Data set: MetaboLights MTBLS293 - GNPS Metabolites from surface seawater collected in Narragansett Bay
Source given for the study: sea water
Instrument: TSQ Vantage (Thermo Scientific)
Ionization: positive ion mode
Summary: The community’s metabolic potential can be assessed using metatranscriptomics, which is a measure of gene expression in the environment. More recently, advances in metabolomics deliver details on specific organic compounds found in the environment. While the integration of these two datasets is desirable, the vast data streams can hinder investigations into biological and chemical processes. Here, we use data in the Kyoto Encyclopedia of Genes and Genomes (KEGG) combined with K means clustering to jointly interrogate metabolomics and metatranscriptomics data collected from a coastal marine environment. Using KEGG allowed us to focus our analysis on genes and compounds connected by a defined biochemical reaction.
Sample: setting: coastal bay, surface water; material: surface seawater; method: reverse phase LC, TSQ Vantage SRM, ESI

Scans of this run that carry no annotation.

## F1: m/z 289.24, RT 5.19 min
BIG PEAKS, over 50%:
242.98, 271.02
MID-SIZE PEAKS, 10 to 50%:
144.65, 174.45, 194.98, 197.26, 216.62, 235.28, 246.94, 247.87, 252.91, 271.79, 282.98, 289.21

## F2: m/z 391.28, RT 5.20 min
BIG PEAKS, over 50%:
148.98, 149.95
MID-SIZE PEAKS, 10 to 50%:
151.05, 167.98, 261.71, 279.88, 281.00, 287.22, 304.01, 313.15, 351.77, 356.87, 375.07, 384.23

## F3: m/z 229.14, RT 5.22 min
BIG PEAKS, over 50%:
116.03, 211.08
MID-SIZE PEAKS, 10 to 50%:
128.95, 146.95, 183.07, 193.14, 229.10
SMALL PEAKS, up to 10%:
108.95, 111.07, 154.97, 180.98, 184.96, 187.80, 212.11

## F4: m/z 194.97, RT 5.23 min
BIG PEAKS, over 50%:
153.87
MID-SIZE PEAKS, 10 to 50%:
88.89, 133.02, 134.95, 152.95, 177.04
SMALL PEAKS, up to 10%:
57.87, 135.95, 138.07, 151.17, 166.11, 167.20, 179.05, 194.98

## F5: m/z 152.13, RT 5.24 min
BIG PEAKS, over 50%:
134.90
MID-SIZE PEAKS, 10 to 50%:
133.95, 151.99
SMALL PEAKS, up to 10%:
88.87, 89.97, 106.87, 107.76, 108.92, 109.91, 111.04, 123.91, 130.71

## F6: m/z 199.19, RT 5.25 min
BIG PEAKS, over 50%:
157.94, 199.18
MID-SIZE PEAKS, 10 to 50%:
82.92, 97.98, 181.05, 189.59
SMALL PEAKS, up to 10%:
81.84, 95.96, 97.07, 108.05, 111.03, 111.94, 120.85, 121.95

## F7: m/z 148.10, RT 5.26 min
BIG PEAKS, over 50%:
129.87
MID-SIZE PEAKS, 10 to 50%:
85.87, 87.95, 101.83, 104.93, 127.23, 131.00, 147.94
SMALL PEAKS, up to 10%:
87.03, 88.80, 108.03, 119.20, 121.04, 139.05

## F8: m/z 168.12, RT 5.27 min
BIG PEAKS, over 50%:
126.88, 149.90, 150.96
MID-SIZE PEAKS, 10 to 50%:
112.05, 125.89, 140.07, 141.16, 147.47, 167.83
SMALL PEAKS, up to 10%:
111.11, 122.01, 125.04, 145.08, 152.92

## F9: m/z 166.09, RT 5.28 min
BIG PEAKS, over 50%:
120.00
MID-SIZE PEAKS, 10 to 50%:
125.02, 148.01, 148.90, 166.08
SMALL PEAKS, up to 10%:
110.13, 121.01, 123.99, 124.52, 126.15, 137.83, 144.97, 145.47, 154.35

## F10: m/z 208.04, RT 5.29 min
BIG PEAKS, over 50%:
166.92
MID-SIZE PEAKS, 10 to 50%:
149.01, 151.99, 181.04, 185.00, 189.93, 191.11, 207.79
SMALL PEAKS, up to 10%:
126.07, 130.81, 161.99, 163.20, 164.82, 172.14

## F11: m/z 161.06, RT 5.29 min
BIG PEAKS, over 50%:
120.93
MID-SIZE PEAKS, 10 to 50%:
90.87, 106.99, 121.79, 139.82, 145.12
SMALL PEAKS, up to 10%:
71.92, 73.02, 117.02, 118.08, 138.94, 153.48

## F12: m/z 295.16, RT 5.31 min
BIG PEAKS, over 50%:
181.98, 277.02
MID-SIZE PEAKS, 10 to 50%:
86.05
SMALL PEAKS, up to 10%:
217.22, 235.21, 249.17, 253.90, 277.58, 295.14

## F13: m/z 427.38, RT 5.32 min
BIG PEAKS, over 50%:
269.02, 286.95
MID-SIZE PEAKS, 10 to 50%:
128.93, 141.04, 268.52
SMALL PEAKS, up to 10%:
149.06, 251.28, 296.12, 301.22, 315.34, 322.98, 338.34, 389.50, 408.98

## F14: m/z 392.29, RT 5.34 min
BIG PEAKS, over 50%:
148.92, 149.94
MID-SIZE PEAKS, 10 to 50%:
166.95, 167.90, 261.42, 279.02, 279.97
SMALL PEAKS, up to 10%:
260.61, 261.92, 350.78, 383.73

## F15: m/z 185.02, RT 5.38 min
BIG PEAKS, over 50%:
143.89, 167.03
MID-SIZE PEAKS, 10 to 50%:
139.89, 140.98, 168.11
SMALL PEAKS, up to 10%:
71.04, 113.92, 125.14, 129.08, 139.06, 141.96, 142.92, 149.01, 163.94

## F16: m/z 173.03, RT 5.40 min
BIG PEAKS, over 50%:
131.90
MID-SIZE PEAKS, 10 to 50%:
154.93, 172.99
SMALL PEAKS, up to 10%:
88.91, 89.91, 98.90, 125.96, 126.97, 130.11, 134.86, 137.01, 150.00, 156.03, 160.73

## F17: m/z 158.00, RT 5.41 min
BIG PEAKS, over 50%:
116.88
MID-SIZE PEAKS, 10 to 50%:
101.98, 106.85, 158.02
SMALL PEAKS, up to 10%:
137.32, 140.05

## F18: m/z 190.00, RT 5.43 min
BIG PEAKS, over 50%:
149.01, 172.96
MID-SIZE PEAKS, 10 to 50%:
129.09, 144.23, 145.04, 145.94, 147.12, 169.43, 171.11, 172.00
SMALL PEAKS, up to 10%:
88.16, 116.06, 147.96, 190.20

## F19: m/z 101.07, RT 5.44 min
BIG PEAKS, over 50%:
59.85, 82.93
MID-SIZE PEAKS, 10 to 50%:
58.94, 73.01, 73.98
SMALL PEAKS, up to 10%:
55.85, 72.07, 84.01

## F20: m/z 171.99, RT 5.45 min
BIG PEAKS, over 50%:
88.90, 125.87
MID-SIZE PEAKS, 10 to 50%:
71.90, 89.99, 116.06, 155.02, 172.05
SMALL PEAKS, up to 10%:
130.95, 143.96, 145.02, 154.04

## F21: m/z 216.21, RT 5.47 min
BIG PEAKS, over 50%:
174.92, 198.14
MID-SIZE PEAKS, 10 to 50%:
169.91, 171.13, 189.19, 198.99, 216.16
SMALL PEAKS, up to 10%:
73.21, 96.03, 100.03, 138.02, 174.11, 193.15, 195.65

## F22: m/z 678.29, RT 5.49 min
BIG PEAKS, over 50%:
426.17, 444.14
MID-SIZE PEAKS, 10 to 50%:
531.24, 660.15
SMALL PEAKS, up to 10%:
283.70, 326.70, 327.20, 344.98, 541.48, 549.33, 587.85, 636.83, 642.04, 659.13

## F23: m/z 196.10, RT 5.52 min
BIG PEAKS, over 50%:
154.82, 160.98
MID-SIZE PEAKS, 10 to 50%:
149.87, 152.93, 167.98, 175.51, 178.03, 178.96, 196.06
SMALL PEAKS, up to 10%:
83.86, 94.80, 113.82, 150.96, 154.08

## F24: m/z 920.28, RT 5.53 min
BIG PEAKS, over 50%:
587.41, 830.15
MID-SIZE PEAKS, 10 to 50%:
344.00, 425.16, 515.11, 668.20, 668.71, 677.06, 758.39, 830.69, 849.21
SMALL PEAKS, up to 10%:
434.23, 749.39, 902.48

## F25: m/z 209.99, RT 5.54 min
BIG PEAKS, over 50%:
168.97, 193.03
MID-SIZE PEAKS, 10 to 50%:
98.86, 127.12, 138.93, 154.16, 165.19, 173.78, 181.10, 183.03, 191.10, 192.09, 194.11, 210.16

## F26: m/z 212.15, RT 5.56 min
BIG PEAKS, over 50%:
194.00, 195.13, 212.04
MID-SIZE PEAKS, 10 to 50%:
93.88, 119.03, 166.86, 167.91, 170.08, 170.95
SMALL PEAKS, up to 10%:
128.04, 153.07, 180.06, 184.15, 191.43

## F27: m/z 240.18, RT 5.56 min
BIG PEAKS, over 50%:
195.13
MID-SIZE PEAKS, 10 to 50%:
153.15, 155.13, 158.09, 163.94, 198.86, 222.04, 223.10
SMALL PEAKS, up to 10%:
103.86, 112.03, 138.10, 170.18, 194.25, 240.40

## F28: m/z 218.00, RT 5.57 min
BIG PEAKS, over 50%:
176.82, 199.98
MID-SIZE PEAKS, 10 to 50%:
155.06, 155.79, 161.74, 171.87, 172.98, 174.09, 175.07, 189.12, 198.98, 201.12, 209.14, 218.15

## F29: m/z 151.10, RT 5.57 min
BIG PEAKS, over 50%:
130.17
MID-SIZE PEAKS, 10 to 50%:
88.90, 109.91, 132.93, 138.67, 139.24
SMALL PEAKS, up to 10%:
107.02, 108.94, 122.92, 127.97, 129.45, 151.17

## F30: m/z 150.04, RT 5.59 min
BIG PEAKS, over 50%:
129.37
MID-SIZE PEAKS, 10 to 50%:
131.86, 138.26
SMALL PEAKS, up to 10%:
105.88, 132.97, 149.92

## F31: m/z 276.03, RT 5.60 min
BIG PEAKS, over 50%:
234.94, 259.10
MID-SIZE PEAKS, 10 to 50%:
112.97, 230.22, 234.25, 258.27, 266.14
SMALL PEAKS, up to 10%:
197.01, 216.89, 220.01, 240.01, 257.08, 260.12, 275.81

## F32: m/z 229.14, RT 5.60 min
BIG PEAKS, over 50%:
211.02
MID-SIZE PEAKS, 10 to 50%:
116.00, 129.04, 146.95, 188.02, 193.20
SMALL PEAKS, up to 10%:
68.99, 110.90, 151.06, 155.14, 181.16, 182.94, 208.10, 229.14

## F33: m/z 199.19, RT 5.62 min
BIG PEAKS, over 50%:
157.90, 199.14
MID-SIZE PEAKS, 10 to 50%:
181.02
SMALL PEAKS, up to 10%:
68.93, 80.86, 82.02, 82.96, 97.08, 97.93, 107.86, 111.09, 122.03, 157.01, 178.60

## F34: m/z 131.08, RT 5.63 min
BIG PEAKS, over 50%:
84.81
MID-SIZE PEAKS, 10 to 50%:
89.85, 109.86, 113.00, 113.95, 131.05
SMALL PEAKS, up to 10%:
74.00, 75.01, 85.95, 86.84, 88.02, 101.03, 103.03, 118.64

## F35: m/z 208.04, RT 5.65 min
BIG PEAKS, over 50%:
166.87
MID-SIZE PEAKS, 10 to 50%:
148.96, 162.03, 184.85, 190.16, 191.17, 208.11
SMALL PEAKS, up to 10%:
136.00, 147.00, 152.04, 165.00, 171.64, 177.62, 180.16

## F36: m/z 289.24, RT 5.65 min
BIG PEAKS, over 50%:
144.98, 195.12, 242.96, 247.95, 270.98
MID-SIZE PEAKS, 10 to 50%:
174.28, 187.15, 217.17, 227.24, 241.31, 261.07, 265.61, 271.67, 279.68

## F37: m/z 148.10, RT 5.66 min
BIG PEAKS, over 50%:
148.03
MID-SIZE PEAKS, 10 to 50%:
102.95, 106.92, 119.89, 121.07, 127.54, 128.15, 129.88, 130.96
SMALL PEAKS, up to 10%:
86.05, 101.92, 104.00, 105.13, 117.87

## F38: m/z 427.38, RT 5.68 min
BIG PEAKS, over 50%:
269.12
MID-SIZE PEAKS, 10 to 50%:
128.95, 287.12, 409.18
SMALL PEAKS, up to 10%:
136.05, 251.26, 315.34, 327.99, 367.38, 372.42, 381.00, 387.75, 390.93, 410.25

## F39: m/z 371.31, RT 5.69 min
BIG PEAKS, over 50%:
258.99
MID-SIZE PEAKS, 10 to 50%:
128.90, 146.93, 240.74, 299.88, 353.00, 355.18, 362.55
SMALL PEAKS, up to 10%:
111.26, 186.09, 187.23, 269.24, 302.70, 342.86

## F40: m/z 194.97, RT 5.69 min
BIG PEAKS, over 50%:
153.82
MID-SIZE PEAKS, 10 to 50%:
88.91, 133.04, 134.94, 177.13
SMALL PEAKS, up to 10%:
57.92, 137.98, 151.06, 153.03, 166.96, 168.09, 173.97, 176.05, 195.13

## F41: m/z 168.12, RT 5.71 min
BIG PEAKS, over 50%:
125.90, 126.90, 149.89, 151.00
MID-SIZE PEAKS, 10 to 50%:
111.99, 167.98
SMALL PEAKS, up to 10%:
108.02, 108.92, 120.03, 122.11, 124.07, 137.80, 140.05, 147.53

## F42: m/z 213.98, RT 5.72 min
BIG PEAKS, over 50%:
157.97, 172.83
MID-SIZE PEAKS, 10 to 50%:
88.00, 95.02, 140.97, 168.14, 170.70, 171.29, 177.18, 185.11, 185.95, 186.73, 196.18, 202.52

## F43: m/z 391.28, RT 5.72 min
BIG PEAKS, over 50%:
149.05, 149.92
MID-SIZE PEAKS, 10 to 50%:
151.08, 167.00, 168.99, 262.05, 280.02, 281.11, 285.08, 303.14, 369.10, 375.26, 384.22
SMALL PEAKS, up to 10%:
168.09

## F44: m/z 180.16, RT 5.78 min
BIG PEAKS, over 50%:
138.00, 151.94, 162.14, 180.09
MID-SIZE PEAKS, 10 to 50%:
87.86, 88.92, 89.79, 121.05, 124.12, 134.04, 139.03, 151.04, 156.94, 162.94

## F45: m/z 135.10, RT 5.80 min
BIG PEAKS, over 50%:
88.90, 116.99
MID-SIZE PEAKS, 10 to 50%:
72.91
SMALL PEAKS, up to 10%:
106.87

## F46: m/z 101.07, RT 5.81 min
BIG PEAKS, over 50%:
59.91
MID-SIZE PEAKS, 10 to 50%:
58.86, 74.00, 82.94
SMALL PEAKS, up to 10%:
55.76, 57.91, 72.90, 83.98

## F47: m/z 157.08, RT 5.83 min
BIG PEAKS, over 50%:
115.87, 138.89, 157.01
MID-SIZE PEAKS, 10 to 50%:
96.97, 136.48
SMALL PEAKS, up to 10%:
57.86, 110.93, 112.93, 114.04, 114.96, 129.19, 139.99, 145.14, 147.61

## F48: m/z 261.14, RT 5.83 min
BIG PEAKS, over 50%:
131.96
MID-SIZE PEAKS, 10 to 50%:
85.97, 218.99, 243.06, 244.03
SMALL PEAKS, up to 10%:
198.02, 229.20

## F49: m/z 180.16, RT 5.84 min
BIG PEAKS, over 50%:
139.80
MID-SIZE PEAKS, 10 to 50%:
134.90, 163.02
SMALL PEAKS, up to 10%:
80.90, 90.95, 95.20, 121.00, 123.09, 125.40, 152.87, 154.18, 164.04

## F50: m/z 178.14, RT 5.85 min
BIG PEAKS, over 50%:
87.86, 115.96
MID-SIZE PEAKS, 10 to 50%:
131.99, 150.05, 158.04, 160.10, 160.98, 168.59, 169.12
SMALL PEAKS, up to 10%:
71.96, 105.12, 122.18, 136.95, 142.65

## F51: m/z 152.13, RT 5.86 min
BIG PEAKS, over 50%:
135.99
MID-SIZE PEAKS, 10 to 50%:
124.98, 134.90
SMALL PEAKS, up to 10%:
93.02, 107.14, 108.92, 110.98, 112.02, 125.97, 132.27

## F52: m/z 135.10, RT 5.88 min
BIG PEAKS, over 50%:
73.91, 88.86, 89.94, 117.94
MID-SIZE PEAKS, 10 to 50%:
72.84
SMALL PEAKS, up to 10%:
115.46, 118.94, 124.31

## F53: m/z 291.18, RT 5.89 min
BIG PEAKS, over 50%:
156.95
MID-SIZE PEAKS, 10 to 50%:
202.02, 273.14
SMALL PEAKS, up to 10%:
160.95, 179.18, 182.07, 189.12, 227.06, 230.97, 245.05, 249.06, 266.67, 272.34, 282.01

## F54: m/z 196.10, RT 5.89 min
BIG PEAKS, over 50%:
154.83, 161.03, 179.03
MID-SIZE PEAKS, 10 to 50%:
137.15, 150.00, 153.84, 167.96, 178.05, 196.22
SMALL PEAKS, up to 10%:
80.97, 90.07, 151.05, 153.05, 174.89

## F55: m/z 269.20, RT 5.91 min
BIG PEAKS, over 50%:
134.95
MID-SIZE PEAKS, 10 to 50%:
227.91, 232.91, 251.15
SMALL PEAKS, up to 10%:
117.11, 128.90, 159.07, 166.21, 179.88, 223.03, 227.15, 230.99, 241.19, 269.31

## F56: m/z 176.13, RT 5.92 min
BIG PEAKS, over 50%:
145.90, 166.89
MID-SIZE PEAKS, 10 to 50%:
130.02, 133.97, 146.48, 154.92, 157.95, 158.98
SMALL PEAKS, up to 10%:
76.90, 88.90, 125.11, 130.96, 134.84, 155.65

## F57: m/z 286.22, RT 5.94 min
BIG PEAKS, over 50%:
154.87, 215.26, 268.16
MID-SIZE PEAKS, 10 to 50%:
85.87, 123.79, 172.42, 188.77, 212.10, 237.42, 245.83, 255.82, 268.90, 269.51, 278.33

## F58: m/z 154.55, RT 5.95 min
BIG PEAKS, over 50%:
137.03
MID-SIZE PEAKS, 10 to 50%:
73.03, 86.98, 109.01, 109.96, 111.06, 113.86, 126.02, 126.94, 132.01, 136.06, 139.92, 146.10
SMALL PEAKS, up to 10%:
133.93

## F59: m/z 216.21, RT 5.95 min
BIG PEAKS, over 50%:
174.87
MID-SIZE PEAKS, 10 to 50%:
170.04, 174.10, 197.87, 199.01, 209.32
SMALL PEAKS, up to 10%:
78.90, 81.96, 133.39, 160.05, 171.16, 175.46, 189.37, 192.75

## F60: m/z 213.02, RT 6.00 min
BIG PEAKS, over 50%:
166.82
MID-SIZE PEAKS, 10 to 50%:
87.91, 172.01, 193.99, 195.08, 196.00, 213.20
SMALL PEAKS, up to 10%:
92.88, 94.99, 131.01, 155.98, 170.14, 177.00, 185.23

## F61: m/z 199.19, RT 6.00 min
BIG PEAKS, over 50%:
157.91, 199.12
MID-SIZE PEAKS, 10 to 50%:
180.99, 189.78
SMALL PEAKS, up to 10%:
80.97, 82.93, 95.94, 97.06, 98.06, 108.02, 111.04, 122.08, 162.96, 182.21

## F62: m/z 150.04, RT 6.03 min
BIG PEAKS, over 50%:
105.83, 133.08, 149.95
MID-SIZE PEAKS, 10 to 50%:
104.01, 110.07, 121.94, 123.04, 129.45, 132.07, 138.46
SMALL PEAKS, up to 10%:
67.77, 87.96, 98.81, 113.89

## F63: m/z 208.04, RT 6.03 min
BIG PEAKS, over 50%:
166.83
MID-SIZE PEAKS, 10 to 50%:
149.05, 180.91, 185.05, 190.18, 190.97
SMALL PEAKS, up to 10%:
136.08, 149.98, 162.08, 164.10, 164.95, 166.04, 180.15, 208.10

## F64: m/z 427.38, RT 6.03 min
BIG PEAKS, over 50%:
269.09
MID-SIZE PEAKS, 10 to 50%:
129.00, 287.05, 390.71, 417.73
SMALL PEAKS, up to 10%:
148.81, 231.34, 301.07, 334.01, 338.20, 373.33, 380.68, 407.15, 408.85

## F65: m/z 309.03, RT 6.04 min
BIG PEAKS, over 50%:
263.12, 267.94, 290.87
MID-SIZE PEAKS, 10 to 50%:
117.20, 175.00, 272.70, 290.11, 300.14, 309.29
SMALL PEAKS, up to 10%:
169.09, 245.35, 261.97, 271.11, 285.82

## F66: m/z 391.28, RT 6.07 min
BIG PEAKS, over 50%:
148.92, 150.04, 280.68
MID-SIZE PEAKS, 10 to 50%:
150.97, 217.08, 261.89, 262.62, 279.24, 280.01, 293.22, 351.68, 352.28, 357.17, 375.22

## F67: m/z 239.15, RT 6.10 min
BIG PEAKS, over 50%:
132.97
MID-SIZE PEAKS, 10 to 50%:
88.85, 150.95, 177.02, 221.01
SMALL PEAKS, up to 10%:
195.09, 197.17, 197.91, 222.13

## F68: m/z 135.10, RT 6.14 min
BIG PEAKS, over 50%:
72.88, 88.92, 116.93

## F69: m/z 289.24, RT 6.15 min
BIG PEAKS, over 50%:
242.90, 247.87, 271.21
MID-SIZE PEAKS, 10 to 50%:
144.92, 199.43, 225.00, 235.15, 247.23, 264.54
SMALL PEAKS, up to 10%:
106.97, 131.28, 147.80, 155.97, 228.28

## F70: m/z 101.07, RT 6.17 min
BIG PEAKS, over 50%:
59.92
MID-SIZE PEAKS, 10 to 50%:
58.91, 72.87, 73.99, 82.91
SMALL PEAKS, up to 10%:
56.01, 72.12, 83.99

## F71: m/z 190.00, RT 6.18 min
BIG PEAKS, over 50%:
148.91, 173.05
MID-SIZE PEAKS, 10 to 50%:
83.07, 145.04, 148.01, 166.91, 171.09, 172.05, 181.11, 190.09
SMALL PEAKS, up to 10%:
134.24, 161.13, 169.15, 177.74

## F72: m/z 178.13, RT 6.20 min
BIG PEAKS, over 50%:
178.09
MID-SIZE PEAKS, 10 to 50%:
87.85, 115.96
SMALL PEAKS, up to 10%:
131.94, 135.07, 136.21, 137.03, 137.94, 150.02, 151.31, 158.04, 161.15, 168.56, 169.07

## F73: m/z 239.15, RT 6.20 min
BIG PEAKS, over 50%:
89.04, 132.95, 133.93, 195.00
MID-SIZE PEAKS, 10 to 50%:
89.98, 177.98, 198.94, 222.01, 228.28
SMALL PEAKS, up to 10%:
151.86, 176.99, 198.20, 210.07, 223.13

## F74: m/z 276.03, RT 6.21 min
BIG PEAKS, over 50%:
234.86
MID-SIZE PEAKS, 10 to 50%:
107.04, 182.02, 193.94, 197.34, 204.85, 207.03, 238.15, 239.86, 241.15, 256.95, 257.99, 268.63, 276.24

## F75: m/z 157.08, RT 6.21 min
BIG PEAKS, over 50%:
115.82, 138.90
MID-SIZE PEAKS, 10 to 50%:
97.09, 136.52, 157.06
SMALL PEAKS, up to 10%:
75.00, 83.06, 84.96, 97.97, 111.05, 113.06, 125.00, 129.14, 139.98

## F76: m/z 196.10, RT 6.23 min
BIG PEAKS, over 50%:
155.01, 160.98
MID-SIZE PEAKS, 10 to 50%:
94.98, 149.88, 153.01, 154.01, 168.03, 178.12, 179.07, 196.06
SMALL PEAKS, up to 10%:
137.20, 139.12, 175.20, 182.43

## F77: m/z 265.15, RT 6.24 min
BIG PEAKS, over 50%:
119.93
MID-SIZE PEAKS, 10 to 50%:
219.04, 247.02
SMALL PEAKS, up to 10%:
100.04, 220.62, 221.39, 224.04, 248.33

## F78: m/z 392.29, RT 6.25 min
BIG PEAKS, over 50%:
148.96, 149.89
MID-SIZE PEAKS, 10 to 50%:
166.97, 167.90, 261.65, 278.66, 279.97
SMALL PEAKS, up to 10%:
260.33, 279.23, 332.33, 345.95, 374.23, 382.70, 383.53

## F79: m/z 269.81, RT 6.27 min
BIG PEAKS, over 50%:
251.16
MID-SIZE PEAKS, 10 to 50%:
107.08, 135.05, 158.17, 188.12, 216.77, 223.84, 226.91, 228.97, 233.08, 252.16, 253.19, 270.01
SMALL PEAKS, up to 10%:
155.22

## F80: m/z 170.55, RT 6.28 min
BIG PEAKS, over 50%:
88.89
MID-SIZE PEAKS, 10 to 50%:
71.97, 151.92, 152.95
SMALL PEAKS, up to 10%:
97.88, 108.76, 110.98, 113.53, 123.91, 126.17, 128.98, 129.89, 143.05, 149.95

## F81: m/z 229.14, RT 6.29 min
BIG PEAKS, over 50%:
211.01
MID-SIZE PEAKS, 10 to 50%:
128.98, 147.09, 182.96, 192.99, 229.14
SMALL PEAKS, up to 10%:
113.07, 115.96, 154.95, 180.99, 184.14, 185.08, 187.96, 212.06

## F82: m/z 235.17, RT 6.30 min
BIG PEAKS, over 50%:
179.04, 193.97
MID-SIZE PEAKS, 10 to 50%:
188.97, 192.91, 207.00, 211.82, 216.96
SMALL PEAKS, up to 10%:
123.02, 129.03, 153.19, 163.13, 199.19, 200.05, 235.33

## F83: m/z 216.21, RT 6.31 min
BIG PEAKS, over 50%:
171.03, 174.89
MID-SIZE PEAKS, 10 to 50%:
152.93, 170.10, 197.86, 199.03, 207.22, 216.26
SMALL PEAKS, up to 10%:
71.07, 103.97, 134.37, 157.90, 159.97, 204.50

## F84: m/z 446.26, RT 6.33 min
BIG PEAKS, over 50%:
327.16
MID-SIZE PEAKS, 10 to 50%:
228.21, 428.14
SMALL PEAKS, up to 10%:
201.24, 242.97, 244.20, 298.67, 299.18, 374.08, 379.12, 403.40, 409.84, 410.89, 437.60

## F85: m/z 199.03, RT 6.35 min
BIG PEAKS, over 50%:
82.89, 96.96, 120.95, 157.86, 199.13
MID-SIZE PEAKS, 10 to 50%:
68.90, 80.87, 92.93, 94.97, 100.01, 106.99, 111.00, 113.96, 181.14

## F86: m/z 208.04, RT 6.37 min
BIG PEAKS, over 50%:
166.90, 190.03
MID-SIZE PEAKS, 10 to 50%:
111.01, 149.02, 165.00, 185.05, 189.13, 191.22, 208.23
SMALL PEAKS, up to 10%:
125.09, 147.96, 151.99, 179.25, 183.01

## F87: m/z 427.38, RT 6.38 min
BIG PEAKS, over 50%:
268.93
MID-SIZE PEAKS, 10 to 50%:
128.94, 286.92, 409.15, 419.13
SMALL PEAKS, up to 10%:
277.91, 308.91, 315.26, 340.03, 375.35, 382.85, 386.01, 391.18, 410.24

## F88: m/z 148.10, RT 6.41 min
BIG PEAKS, over 50%:
138.56, 148.04
MID-SIZE PEAKS, 10 to 50%:
72.02, 73.74, 103.07, 106.92, 127.72, 130.05
SMALL PEAKS, up to 10%:
84.29, 86.14, 88.20, 89.97, 104.86, 105.91

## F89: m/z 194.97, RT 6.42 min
BIG PEAKS, over 50%:
153.87
MID-SIZE PEAKS, 10 to 50%:
88.88, 133.02, 134.94, 177.01
SMALL PEAKS, up to 10%:
57.91, 138.02, 149.04, 150.97, 152.89, 162.99, 166.10, 167.08, 195.09

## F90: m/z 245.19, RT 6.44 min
BIG PEAKS, over 50%:
85.98
MID-SIZE PEAKS, 10 to 50%:
132.00, 187.07, 199.21, 226.99
SMALL PEAKS, up to 10%:
110.97, 113.06, 168.85, 189.11, 200.10, 204.09, 216.92, 228.01, 245.05

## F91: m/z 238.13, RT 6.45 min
BIG PEAKS, over 50%:
220.96
MID-SIZE PEAKS, 10 to 50%:
196.87, 220.05, 229.01
SMALL PEAKS, up to 10%:
152.39, 176.25, 192.02, 193.09, 196.29, 202.94, 210.21, 223.14, 238.00
